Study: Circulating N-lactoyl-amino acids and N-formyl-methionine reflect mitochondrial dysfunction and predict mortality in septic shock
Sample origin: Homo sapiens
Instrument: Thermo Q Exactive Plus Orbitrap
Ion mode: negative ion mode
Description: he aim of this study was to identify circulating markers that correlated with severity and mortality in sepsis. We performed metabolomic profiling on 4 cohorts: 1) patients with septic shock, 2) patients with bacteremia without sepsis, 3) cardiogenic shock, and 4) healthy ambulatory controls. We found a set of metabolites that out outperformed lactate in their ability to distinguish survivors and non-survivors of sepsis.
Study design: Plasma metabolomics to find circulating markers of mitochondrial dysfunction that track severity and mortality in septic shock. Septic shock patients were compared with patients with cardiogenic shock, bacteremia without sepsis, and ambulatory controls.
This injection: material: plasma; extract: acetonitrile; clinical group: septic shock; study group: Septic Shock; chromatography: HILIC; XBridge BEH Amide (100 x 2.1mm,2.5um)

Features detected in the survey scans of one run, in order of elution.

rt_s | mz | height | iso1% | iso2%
241 | 171.066 | 6.5e4 | - | -
243 | 84.951 | 7.1e5 | - | -
243 | 227.104 | 6.5e5 | - | -
243 | 155.010 | 6.5e5 | - | -
243 | 165.019 | 6.2e5 | - | -
243 | 185.022 | 2.5e5 | - | -
243 | 228.065 | 1.2e5 | - | -
243 | 174.023 | 8.7e4 | - | -
244 | 149.046 | 8.0e5 | - | -
244 | 327.652 | 7.8e5 | - | -
244 | 111.020 | 7.2e5 | - | -
244 | 147.030 | 6.5e5 | - | -
244 | 243.018 | 5.2e5 | - | -
244 | 231.068 | 3.7e5 | - | -
244 | 261.041 | 3.7e5 | - | -
244 | 443.156 | 2.6e5 | - | -
244 | 234.079 | 2.3e5 | - | -
244 | 239.060 | 2.2e5 | - | -
244 | 116.051 | 2.1e5 | - | -
244 | 398.213 | 1.8e5 | 34 | -
244 | 319.000 | 1.6e5 | - | -
244 | 220.064 | 1.4e5 | - | -
244 | 320.997 | 1.1e5 | - | -
244 | 167.932 | 4.8e4 | - | -
245 | 349.017 | 5.4e5 | - | -
245 | 93.035 | 5.0e5 | - | -
245 | 71.014 | 3.7e5 | - | -
245 | 247.063 | 3.7e5 | - | -
245 | 314.994 | 3.2e5 | - | -
245 | 250.073 | 2.8e5 | - | -
245 | 302.110 | 2.4e5 | - | -
245 | 279.088 | 1.7e5 | - | -
245 | 259.013 | 1.5e5 | - | -
245 | 376.959 | 1.2e5 | - | -
245 | 233.067 | 1.1e5 | - | -
246 | 277.074 | 8.3e5 | 11 | -
246 | 171.028 | 6.4e5 | - | -
246 | 295.985 | 5.8e5 | - | -
246 | 174.038 | 4.9e5 | - | -
246 | 153.042 | 3.3e5 | - | -
246 | 291.997 | 3.2e5 | - | -
246 | 165.069 | 2.0e5 | - | -
246 | 339.056 | 1.8e5 | - | -
246 | 316.991 | 1.5e5 | - | -
246 | 287.990 | 1.5e5 | - | -
246 | 263.039 | 1.5e5 | - | -
246 | 246.992 | 1.4e5 | - | -
246 | 117.034 | 1.3e5 | - | -
246 | 291.000 | 1.1e5 | - | -
246 | 249.077 | 8.9e4 | - | -
247 | 260.083 | 7.4e5 | - | -
247 | 280.084 | 6.9e5 | - | -
247 | 253.093 | 6.7e5 | - | -
247 | 71.014 | 6.6e5 | - | -
247 | 357.067 | 5.0e5 | - | -
247 | 93.039 | 4.5e5 | - | -
247 | 185.076 | 4.4e5 | - | -
247 | 256.103 | 4.0e5 | - | -
247 | 227.032 | 4.0e5 | - | -
247 | 74.024 | 3.6e5 | - | -
247 | 591.319 | 3.3e5 | 44 | -
247 | 146.983 | 3.0e5 | - | -
247 | 276.077 | 2.9e5 | - | -
247 | 277.015 | 2.9e5 | - | -
247 | 114.024 | 2.5e5 | - | -
247 | 285.062 | 2.1e5 | - | -
247 | 425.148 | 1.9e5 | - | -
247 | 195.066 | 1.7e5 | - | -
247 | 174.077 | 1.6e5 | - | -
247 | 359.081 | 1.4e5 | - | -
247 | 220.022 | 1.1e5 | - | -
247 | 269.979 | 1.0e5 | - | -
247 | 283.012 | 1.0e5 | - | -
247 | 232.025 | 9.1e4 | - | -
247 | 280.009 | 9.0e4 | - | -
249 | 115.021 | 8.4e5 | - | -
249 | 328.152 | 8.2e5 | - | -
249 | 207.058 | 5.6e5 | - | -
249 | 118.031 | 5.2e5 | - | -
249 | 364.128 | 4.6e5 | - | -
249 | 360.077 | 4.3e5 | - | -
249 | 391.028 | 3.5e5 | - | -
249 | 309.086 | 3.5e5 | - | -
249 | 263.093 | 3.4e5 | - | -
249 | 146.061 | 3.1e5 | - | -
249 | 270.976 | 2.9e5 | - | -
249 | 144.046 | 2.9e5 | - | -
249 | 593.335 | 2.1e5 | - | -
249 | 149.993 | 2.0e5 | - | -
249 | 273.986 | 1.9e5 | - | -
249 | 235.045 | 1.7e5 | - | -
249 | 283.030 | 1.6e5 | - | -
249 | 356.071 | 1.6e5 | - | -
249 | 182.032 | 1.5e5 | - | -
249 | 125.001 | 1.1e5 | - | -
249 | 328.142 | 1.1e5 | - | -
249 | 589.303 | 1.1e5 | - | -
249 | 246.067 | 9.7e4 | - | -
249 | 286.022 | 8.5e4 | - | -
249 | 151.990 | 7.9e4 | - | -
249 | 209.067 | 6.7e4 | - | -
250 | 117.056 | 8.3e5 | - | -
250 | 627.375 | 7.8e5 | 30 | -
250 | 160.040 | 6.3e5 | - | -
250 | 197.808 | 5.6e5 | - | -
250 | 288.986 | 4.8e5 | - | -
250 | 215.054 | 4.7e5 | - | -
250 | 202.068 | 3.4e5 | - | -
250 | 218.064 | 3.3e5 | - | -
250 | 164.066 | 2.6e5 | - | -
250 | 133.014 | 2.5e5 | - | -
250 | 218.049 | 2.2e5 | - | -
250 | 337.057 | 2.1e5 | - | -
250 | 389.152 | 1.6e5 | - | -
250 | 366.125 | 1.5e5 | - | -
250 | 267.109 | 1.4e5 | - | -
250 | 222.031 | 1.1e5 | - | -
250 | 176.002 | 1.0e5 | - | -
250 | 164.001 | 8.9e4 | - | -
250 | 141.056 | 8.6e4 | - | -
251 | 143.071 | 5.5e5 | - | -
251 | 185.043 | 4.6e5 | - | -
251 | 214.077 | 4.1e5 | - | -
251 | 217.080 | 3.6e5 | - | -
251 | 235.039 | 2.3e5 | - | -
251 | 148.980 | 8.9e4 | - | -
251 | 246.075 | 8.1e4 | - | -
252 | 280.071 | 8.2e5 | 12 | 35
252 | 244.094 | 5.5e5 | - | -
252 | 152.035 | 4.5e5 | - | -
252 | 202.072 | 3.0e5 | - | -
252 | 285.146 | 1.2e5 | - | -
252 | 115.015 | 8.6e4 | - | -
252 | 245.084 | 8.1e4 | - | -
252 | 217.108 | 5.0e4 | - | -
253 | 221.006 | 3.3e5 | - | -
253 | 154.062 | 3.2e5 | - | -
253 | 130.082 | 2.3e5 | - | -
253 | 119.947 | 2.1e5 | - | -
253 | 313.057 | 2.1e5 | - | -
253 | 78.986 | 1.5e5 | - | -
253 | 97.030 | 1.4e5 | - | -
253 | 210.932 | 1.1e5 | - | -
253 | 146.966 | 8.9e4 | - | -
253 | 171.139 | 8.2e4 | - | -
253 | 249.062 | 7.8e4 | - | -
253 | 92.975 | 5.8e4 | - | -
254 | 159.078 | 7.7e5 | - | -
254 | 290.068 | 7.1e5 | - | -
254 | 99.009 | 5.5e5 | - | -
254 | 174.017 | 4.9e5 | - | -
254 | 167.013 | 3.9e5 | - | -
254 | 173.057 | 3.9e5 | - | -
254 | 190.072 | 2.7e5 | - | -
254 | 88.041 | 2.3e5 | - | -
254 | 293.014 | 2.3e5 | - | -
254 | 208.935 | 2.3e5 | - | -
254 | 195.054 | 2.1e5 | - | -
254 | 301.074 | 2.1e5 | - | -
254 | 289.072 | 2.0e5 | - | -
254 | 286.062 | 2.0e5 | - | -
254 | 223.098 | 1.6e5 | - | -
254 | 509.203 | 1.5e5 | - | -
254 | 100.946 | 1.1e5 | - | -
254 | 121.944 | 7.1e4 | - | -
254 | 212.840 | 6.4e4 | - | -
254 | 234.078 | 5.3e4 | - | -
254 | 110.036 | 4.7e4 | - | -
256 | 212.091 | 4.2e5 | - | -
256 | 158.082 | 3.4e5 | - | -
256 | 98.949 | 3.0e5 | - | -
256 | 182.049 | 3.0e5 | - | -
256 | 186.077 | 2.9e5 | - | -
256 | 273.171 | 1.9e5 | - | -
256 | 228.065 | 1.7e5 | - | -
256 | 259.155 | 1.5e5 | - | -
256 | 235.082 | 1.1e5 | - | -
256 | 229.048 | 9.9e4 | - | -
256 | 151.061 | 9.0e4 | - | -
256 | 208.845 | 8.7e4 | - | -
256 | 161.082 | 7.1e4 | - | -
256 | 187.019 | 5.7e4 | - | -
256 | 203.093 | 4.7e4 | - | -
257 | 233.078 | 4.6e5 | - | -
257 | 143.046 | 3.5e5 | - | -
257 | 304.123 | 3.3e5 | - | -
257 | 188.093 | 2.0e5 | - | -
257 | 219.088 | 1.5e5 | - | -
257 | 296.074 | 1.5e5 | - | -
257 | 317.040 | 1.1e5 | - | -
257 | 188.010 | 8.2e4 | - | -
257 | 253.050 | 7.2e4 | - | -
257 | 166.984 | 5.8e4 | - | -
257 | 160.842 | 4.8e4 | - | -
258 | 195.811 | 8.3e5 | - | -
258 | 271.155 | 7.3e5 | 17 | -
258 | 541.266 | 7.3e5 | 29 | -
258 | 253.108 | 5.5e5 | 14 | -
258 | 301.021 | 5.1e5 | 10 | 33
258 | 199.805 | 4.6e5 | - | -
258 | 91.051 | 3.0e5 | - | -
258 | 103.015 | 1.9e5 | - | -
258 | 279.039 | 1.5e5 | - | -
258 | 414.058 | 1.4e5 | - | -
258 | 201.802 | 1.0e5 | - | -
258 | 302.110 | 9.0e4 | - | -
258 | 118.918 | 8.2e4 | - | -
258 | 119.045 | 7.9e4 | - | -
258 | 172.958 | 6.0e4 | - | -
258 | 281.036 | 6.0e4 | - | -
258 | 159.056 | 5.7e4 | - | -
258 | 115.051 | 4.8e4 | - | -
259 | 574.092 | 5.3e5 | 22 | -
259 | 487.132 | 5.1e5 | 17 | -
259 | 327.024 | 4.8e5 | 11 | 32
259 | 306.058 | 4.4e5 | - | -
259 | 379.034 | 3.5e5 | - | -
259 | 580.112 | 2.6e5 | - | -
259 | 227.129 | 2.3e5 | - | -
259 | 244.060 | 1.9e5 | - | -
259 | 294.113 | 1.6e5 | 26 | -
259 | 495.224 | 1.3e5 | - | -
259 | 201.088 | 1.1e5 | - | -
259 | 183.041 | 1.0e5 | - | -
259 | 159.030 | 9.6e4 | - | -
259 | 325.066 | 9.0e4 | - | -
259 | 257.140 | 8.7e4 | - | -
259 | 227.023 | 8.1e4 | - | -
259 | 401.016 | 7.0e4 | - | -
259 | 358.980 | 6.9e4 | - | -
259 | 435.090 | 5.4e4 | - | -
259 | 509.114 | 4.6e4 | - | -
259 | 316.995 | 4.6e4 | - | -
259 | 323.046 | 4.3e4 | - | -
260 | 427.086 | 4.1e5 | - | -
260 | 200.104 | 2.5e5 | - | -
260 | 168.013 | 2.3e5 | - | -
260 | 124.002 | 2.0e5 | - | -
260 | 384.080 | 1.9e5 | - | -
260 | 410.060 | 1.5e5 | - | -
260 | 265.045 | 1.2e5 | - | -
260 | 368.050 | 8.9e4 | - | -
260 | 220.976 | 8.6e4 | - | -
260 | 432.002 | 7.6e4 | - | -
260 | 416.011 | 6.1e4 | - | -
260 | 157.062 | 4.4e4 | - | -
262 | 140.010 | 5.8e5 | - | -
262 | 350.039 | 5.8e5 | 16 | -
262 | 212.003 | 4.3e5 | - | -
262 | 139.026 | 3.7e5 | - | -
262 | 124.023 | 3.5e5 | - | -
262 | 539.250 | 2.5e5 | 32 | -
262 | 96.021 | 2.4e5 | - | -
262 | 412.040 | 2.3e5 | - | -
262 | 184.013 | 2.3e5 | - | -
262 | 97.005 | 2.1e5 | - | -
262 | 281.099 | 2.1e5 | - | -
262 | 394.029 | 1.7e5 | - | -
262 | 430.005 | 1.4e5 | - | -
262 | 316.121 | 1.3e5 | - | -
262 | 527.214 | 8.5e4 | - | -
262 | 449.068 | 7.9e4 | - | -
262 | 98.007 | 7.8e4 | - | -
262 | 227.044 | 5.1e4 | - | -
262 | 239.025 | 4.9e4 | - | -
262 | 316.052 | 4.9e4 | - | -
262 | 451.988 | 4.8e4 | - | -
262 | 158.939 | 4.6e4 | - | -
262 | 594.365 | 4.2e4 | - | -
263 | 613.360 | 9.0e5 | 37 | 7
263 | 244.083 | 4.2e5 | - | -
263 | 437.215 | 2.4e5 | - | -
263 | 322.077 | 2.1e5 | - | -
263 | 389.022 | 1.7e5 | - | -
263 | 146.082 | 1.3e5 | - | -
263 | 276.062 | 1.2e5 | - | -
263 | 302.065 | 1.1e5 | - | -
263 | 242.972 | 1.0e5 | - | -
263 | 280.060 | 7.9e4 | - | -
263 | 367.040 | 7.8e4 | - | -
263 | 140.035 | 7.8e4 | - | -
263 | 255.823 | 6.9e4 | - | -
263 | 203.056 | 6.2e4 | - | -
263 | 184.073 | 5.5e4 | - | -
263 | 318.029 | 5.4e4 | - | -
264 | 165.006 | 7.1e5 | - | -
264 | 244.094 | 7.0e5 | 10 | -
264 | 269.140 | 4.5e5 | 16 | -
264 | 217.053 | 4.1e5 | - | -
264 | 240.975 | 3.7e5 | - | -
264 | 154.062 | 3.6e5 | - | -
264 | 220.063 | 3.1e5 | - | -
264 | 247.063 | 2.9e5 | - | -
264 | 231.099 | 1.9e5 | - | -
264 | 376.200 | 8.8e4 | - | -
264 | 246.067 | 7.9e4 | - | -
264 | 303.029 | 7.8e4 | - | -
264 | 219.067 | 6.9e4 | - | -
264 | 185.082 | 6.0e4 | - | -
264 | 183.097 | 5.1e4 | - | -
264 | 267.994 | 4.6e4 | - | -
264 | 181.124 | 4.6e4 | - | -
265 | 158.082 | 7.4e5 | 8 | -
265 | 144.030 | 6.6e5 | - | -
265 | 147.066 | 5.7e5 | 9 | -
265 | 225.114 | 4.7e5 | 14 | -
265 | 252.065 | 4.1e5 | - | -
265 | 187.098 | 2.8e5 | - | -
265 | 261.029 | 2.1e5 | - | -
265 | 138.023 | 1.8e5 | - | -
265 | 127.040 | 1.4e5 | - | -
265 | 276.091 | 1.3e5 | - | -
265 | 254.062 | 1.2e5 | - | -
265 | 291.124 | 1.2e5 | - | -
265 | 298.933 | 1.1e5 | - | -
265 | 150.023 | 8.6e4 | - | -
265 | 223.009 | 7.2e4 | - | -
265 | 300.931 | 6.7e4 | - | -
265 | 182.935 | 5.7e4 | - | -
265 | 102.038 | 5.0e4 | - | -
265 | 446.980 | 4.7e4 | - | -
266 | 174.077 | 5.2e5 | - | -
266 | 195.064 | 4.5e5 | - | -
266 | 233.026 | 4.2e5 | - | -
266 | 235.023 | 1.8e5 | - | -
266 | 152.058 | 1.5e5 | - | -
266 | 131.084 | 1.4e5 | - | -
266 | 176.994 | 1.3e5 | - | -
266 | 288.091 | 1.3e5 | - | -
266 | 155.108 | 1.1e5 | - | -
266 | 156.067 | 1.0e5 | - | -
266 | 210.932 | 6.5e4 | - | -
266 | 157.037 | 6.3e4 | - | -
266 | 177.077 | 5.3e4 | - | -
266 | 185.057 | 4.6e4 | - | -
268 | 267.124 | 9.0e5 | 14 | -
268 | 172.062 | 3.5e5 | - | -
268 | 223.098 | 2.8e5 | - | -
268 | 212.091 | 2.4e5 | - | -
268 | 212.024 | 2.3e5 | - | -
268 | 309.086 | 2.3e5 | - | -
268 | 208.935 | 1.7e5 | - | -
268 | 213.088 | 1.3e5 | - | -
268 | 119.947 | 1.2e5 | - | -
268 | 261.055 | 1.2e5 | - | -
268 | 162.023 | 8.2e4 | - | -
268 | 170.080 | 6.1e4 | - | -
268 | 197.049 | 6.1e4 | - | -
268 | 200.043 | 5.4e4 | - | -
268 | 311.083 | 5.2e4 | - | -
268 | 156.965 | 5.0e4 | - | -
268 | 146.966 | 4.3e4 | - | -
268 | 121.944 | 4.3e4 | - | -
269 | 219.078 | 1.4e5 | - | -
269 | 336.061 | 1.3e5 | - | -
269 | 179.021 | 1.2e5 | - | -
269 | 158.046 | 1.1e5 | - | -
269 | 300.084 | 1.0e5 | - | -
269 | 122.025 | 1.0e5 | - | -
269 | 74.962 | 8.4e4 | - | -
269 | 180.029 | 7.8e4 | - | -
270 | 218.020 | 3.0e5 | - | -
270 | 152.996 | 2.7e5 | - | -
270 | 194.046 | 1.5e5 | - | -
270 | 255.035 | 1.3e5 | - | -
270 | 118.970 | 1.1e5 | - | -
270 | 220.017 | 8.1e4 | - | -
270 | 245.039 | 7.3e4 | - | -
270 | 322.178 | 6.4e4 | - | -
271 | 282.006 | 6.1e5 | - | -
271 | 283.079 | 3.8e5 | 10 | -
271 | 381.152 | 3.3e5 | 24 | -
271 | 292.109 | 3.3e5 | - | -
271 | 249.079 | 3.1e5 | - | -
271 | 211.083 | 3.0e5 | - | -
271 | 233.057 | 2.8e5 | - | -
271 | 309.100 | 2.7e5 | - | -
271 | 252.089 | 2.1e5 | - | -
271 | 231.068 | 2.0e5 | - | -
271 | 380.137 | 1.4e5 | - | -
271 | 339.964 | 1.4e5 | - | -
271 | 234.078 | 1.2e5 | - | -
271 | 220.083 | 1.2e5 | - | -
271 | 191.009 | 1.2e5 | - | -
271 | 304.044 | 1.1e5 | - | -
271 | 126.056 | 9.3e4 | - | -
271 | 196.048 | 8.1e4 | - | -
271 | 237.025 | 6.9e4 | - | -
271 | 248.083 | 6.7e4 | - | -
271 | 308.104 | 5.9e4 | - | -
271 | 177.058 | 5.7e4 | - | -
271 | 250.987 | 5.6e4 | - | -
271 | 320.116 | 5.5e4 | - | -
271 | 194.067 | 5.4e4 | - | -
271 | 251.093 | 5.0e4 | - | -
271 | 321.100 | 4.4e4 | - | -
271 | 162.049 | 4.3e4 | - | -
272 | 311.116 | 7.4e5 | 10 | -
272 | 74.025 | 5.8e5 | - | -
272 | 116.973 | 3.3e5 | - | -
